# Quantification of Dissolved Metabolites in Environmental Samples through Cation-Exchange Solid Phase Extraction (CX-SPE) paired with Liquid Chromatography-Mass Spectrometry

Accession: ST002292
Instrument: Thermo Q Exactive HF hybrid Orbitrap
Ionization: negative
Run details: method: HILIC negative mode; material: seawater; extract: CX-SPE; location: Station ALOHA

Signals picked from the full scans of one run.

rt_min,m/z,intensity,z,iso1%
8.39,107.037,5.5e4,-,-
8.39,133.059,5.4e4,-,-
8.39,120.019,5.0e4,-,-
8.40,290.007,1.5e5,-,-
8.40,175.062,1.5e5,-,-
8.40,177.078,1.3e5,-,-
8.40,222.765,1.2e5,-,-
8.40,224.763,1.1e5,-,-
8.40,169.849,1.0e5,-,-
8.40,257.734,6.4e4,-,-
8.40,183.067,6.3e4,-,-
8.40,305.680,6.0e4,-,-
8.40,94.997,4.9e4,-,-
8.42,330.862,3.1e5,1,15
8.42,182.825,2.2e5,-,-
8.42,180.827,1.3e5,-,-
8.42,184.823,1.1e5,-,-
8.42,152.035,1.1e5,-,-
8.42,253.884,1.0e5,-,-
8.42,163.896,9.7e4,-,-
8.42,301.684,8.3e4,-,-
8.42,212.133,7.2e4,-,-
8.42,259.732,4.9e4,-,-
8.43,303.682,9.3e4,-,-
8.43,255.882,8.7e4,-,-
8.43,216.089,8.6e4,-,-
8.43,167.851,8.6e4,-,-
8.43,165.894,8.3e4,-,-
8.43,89.013,7.1e4,-,-
8.43,220.767,4.9e4,-,-
8.45,292.005,1.2e5,-,-
8.45,61.027,7.5e4,-,-
8.45,227.141,6.2e4,-,-
8.45,148.113,5.7e4,-,-
8.47,207.050,5.0e4,-,-
8.48,228.089,5.5e4,-,-
8.48,175.986,5.5e4,-,-
8.51,116.071,1.6e5,-,-
8.51,61.017,1.4e5,-,-
8.53,122.967,2.0e5,-,-
8.53,228.932,5.0e4,-,-
8.54,66.009,1.9e5,-,-
8.54,160.051,8.6e4,-,-
8.54,188.939,7.9e4,-,-
8.54,61.027,7.3e4,-,-
8.54,158.046,5.9e4,-,-
8.54,188.057,5.5e4,-,-
8.56,61.001,2.2e5,-,-
8.56,330.992,2.0e5,1,24
8.56,185.012,1.5e5,-,-
8.56,123.970,1.3e5,-,-
8.56,124.001,5.4e4,-,-
8.57,124.121,2.3e5,-,-
8.57,98.035,6.1e4,-,-
8.57,164.992,5.1e4,-,-
8.61,227.997,9.9e4,-,-
8.62,98.024,2.3e5,-,-
8.62,146.965,7.2e4,-,-
8.62,200.094,7.2e4,-,-
8.62,227.137,5.6e4,-,-
8.64,118.050,6.2e4,-,-
8.65,146.045,5.5e4,-,-
8.65,310.903,5.5e4,-,-
8.68,122.035,2.4e5,-,-
8.68,66.009,2.0e5,-,-
8.68,96.056,1.7e5,-,-
8.68,108.019,1.6e5,-,-
8.68,162.067,1.5e5,-,-
8.68,69.008,9.3e4,-,-
8.68,119.061,9.1e4,-,-
8.68,123.019,5.8e4,-,-
8.70,167.002,3.0e5,-,-
8.71,108.044,7.0e4,-,-
8.71,151.025,5.8e4,-,-
8.75,173.957,3.1e5,-,-
8.75,195.051,2.9e5,-,-
8.75,167.053,1.7e5,-,-
8.75,156.944,8.1e4,-,-
8.75,256.029,7.5e4,-,-
8.75,210.041,6.2e4,-,-
8.76,153.039,2.8e5,-,-
8.76,114.935,2.2e5,-,-
8.76,272.019,1.6e5,-,-
8.76,194.940,7.2e4,-,-
8.78,183.992,1.9e5,-,-
8.81,131.035,2.5e5,-,-
8.81,122.035,1.3e5,-,-
8.81,90.009,1.1e5,-,-
8.81,163.076,7.7e4,-,-
8.81,191.094,5.0e4,-,-
8.82,61.001,2.6e5,-,-
8.82,207.066,1.4e5,-,-
8.82,179.997,6.3e4,-,-
8.82,235.061,6.1e4,-,-
8.82,157.086,5.0e4,-,-
8.82,156.056,5.0e4,-,-
8.82,166.985,4.9e4,-,-
8.84,152.020,3.8e5,2,15
8.84,116.034,2.0e5,-,-
8.84,224.020,7.7e4,-,-
